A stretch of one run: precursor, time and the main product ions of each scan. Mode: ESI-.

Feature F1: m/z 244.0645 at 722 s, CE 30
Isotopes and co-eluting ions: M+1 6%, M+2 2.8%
INTENSE: 115.920, 184.043
MODERATE: 100.932, 158.975, 217.901
FAINT: 166.032

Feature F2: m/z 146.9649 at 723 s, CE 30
INTENSE: 71.795, 75.616, 88.135

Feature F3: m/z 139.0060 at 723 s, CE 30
INTENSE: 96.959
MODERATE: 139.006

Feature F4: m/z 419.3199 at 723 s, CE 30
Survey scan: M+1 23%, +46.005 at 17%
INTENSE: 76.022, 113.060, 255.233, 284.928, 331.273, 337.236

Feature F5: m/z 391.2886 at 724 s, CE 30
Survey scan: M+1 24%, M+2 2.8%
INTENSE: 331.266
MODERATE: 215.492
FAINT: 73.838, 75.404, 91.802, 97.737, 101.204, 141.376, 199.785

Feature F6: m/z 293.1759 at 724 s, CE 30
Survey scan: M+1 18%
INTENSE: 221.154, 236.105
MODERATE: 220.146, 293.178
FAINT: 71.013, 96.959, 192.115, 193.159

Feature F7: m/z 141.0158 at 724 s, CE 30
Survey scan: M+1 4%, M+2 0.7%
INTENSE: 74.555, 111.501, 117.996

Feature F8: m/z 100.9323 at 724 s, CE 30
INTENSE: 99.925, 100.932

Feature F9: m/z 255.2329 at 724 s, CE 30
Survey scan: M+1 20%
INTENSE: 255.233
FAINT: 213.066

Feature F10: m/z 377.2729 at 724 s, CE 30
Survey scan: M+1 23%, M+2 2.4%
INTENSE: 215.595
MODERATE: 75.281, 86.050, 106.858, 109.336, 161.365, 293.270

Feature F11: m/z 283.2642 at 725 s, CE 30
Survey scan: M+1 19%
INTENSE: 283.264
FAINT: 283.205, 283.324, 283.339

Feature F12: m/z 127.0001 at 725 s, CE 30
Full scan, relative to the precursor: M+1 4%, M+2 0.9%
INTENSE: 98.836

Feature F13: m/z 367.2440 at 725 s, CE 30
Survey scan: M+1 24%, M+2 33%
INTENSE: 163.029, 202.989

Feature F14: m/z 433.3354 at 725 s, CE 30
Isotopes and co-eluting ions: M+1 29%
INTENSE: 331.268, 373.314
MODERATE: 87.007, 88.102, 109.958, 114.084, 283.264, 304.247

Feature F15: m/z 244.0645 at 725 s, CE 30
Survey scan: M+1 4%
INTENSE: 115.919, 184.043
MODERATE: 100.932, 158.974, 166.033, 217.901

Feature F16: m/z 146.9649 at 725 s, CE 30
INTENSE: 88.054, 95.973, 146.965

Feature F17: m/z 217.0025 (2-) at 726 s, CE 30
INTENSE: 174.992, 217.003
MODERATE: 115.919, 116.939, 158.974
FAINT: 100.932

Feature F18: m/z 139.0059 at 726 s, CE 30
INTENSE: 96.959
MODERATE: 139.006

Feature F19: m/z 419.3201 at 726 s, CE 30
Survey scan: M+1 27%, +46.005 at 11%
INTENSE: 213.171
MODERATE: 99.044, 113.060, 213.146, 304.249, 326.675

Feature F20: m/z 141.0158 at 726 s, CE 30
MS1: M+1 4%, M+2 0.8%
INTENSE: 80.906, 98.955, 100.998, 114.328

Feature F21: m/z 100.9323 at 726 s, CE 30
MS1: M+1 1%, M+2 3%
INTENSE: 99.925, 100.932

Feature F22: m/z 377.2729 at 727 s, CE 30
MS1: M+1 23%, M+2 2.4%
INTENSE: 215.585
MODERATE: 82.061, 83.554, 102.568, 111.669, 131.347, 136.580, 162.758, 167.137, 364.659

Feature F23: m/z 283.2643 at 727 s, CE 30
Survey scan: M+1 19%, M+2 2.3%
INTENSE: 283.264
FAINT: 70.814

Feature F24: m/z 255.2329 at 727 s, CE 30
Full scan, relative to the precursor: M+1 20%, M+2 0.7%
INTENSE: 255.233
FAINT: 213.075

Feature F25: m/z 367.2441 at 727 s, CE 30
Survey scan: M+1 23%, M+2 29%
INTENSE: 213.582
MODERATE: 113.002, 145.805, 185.515, 322.550

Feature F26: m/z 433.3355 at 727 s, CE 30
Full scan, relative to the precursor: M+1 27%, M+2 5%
INTENSE: 331.268
MODERATE: 76.872, 209.035, 244.976, 283.266, 373.314, 423.224

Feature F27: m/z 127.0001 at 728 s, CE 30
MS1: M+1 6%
INTENSE: 71.543, 73.427

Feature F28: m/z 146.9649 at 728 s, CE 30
INTENSE: 72.867, 88.152, 93.219, 106.999, 107.707, 114.102

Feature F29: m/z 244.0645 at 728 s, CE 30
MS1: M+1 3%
INTENSE: 115.920, 184.043
MODERATE: 100.932, 158.974
FAINT: 166.032, 217.901

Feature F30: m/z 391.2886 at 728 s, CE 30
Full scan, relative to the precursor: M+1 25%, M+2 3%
INTENSE: 331.268
MODERATE: 219.402
FAINT: 100.554, 175.935, 261.365, 265.914, 291.391, 291.431

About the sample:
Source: Homo sapiens
Instrument: Thermo Q Exactive HF hybrid Orbitrap
Preparation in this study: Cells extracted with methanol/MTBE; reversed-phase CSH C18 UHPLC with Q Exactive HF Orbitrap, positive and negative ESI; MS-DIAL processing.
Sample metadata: time: 12 days; method: reversed phase C18, negative mode; treatment: fatty acid supplementation; genotype: HADHA mutant; mass range: lowmz; material: iPSC-derived cardiomyocytes
Data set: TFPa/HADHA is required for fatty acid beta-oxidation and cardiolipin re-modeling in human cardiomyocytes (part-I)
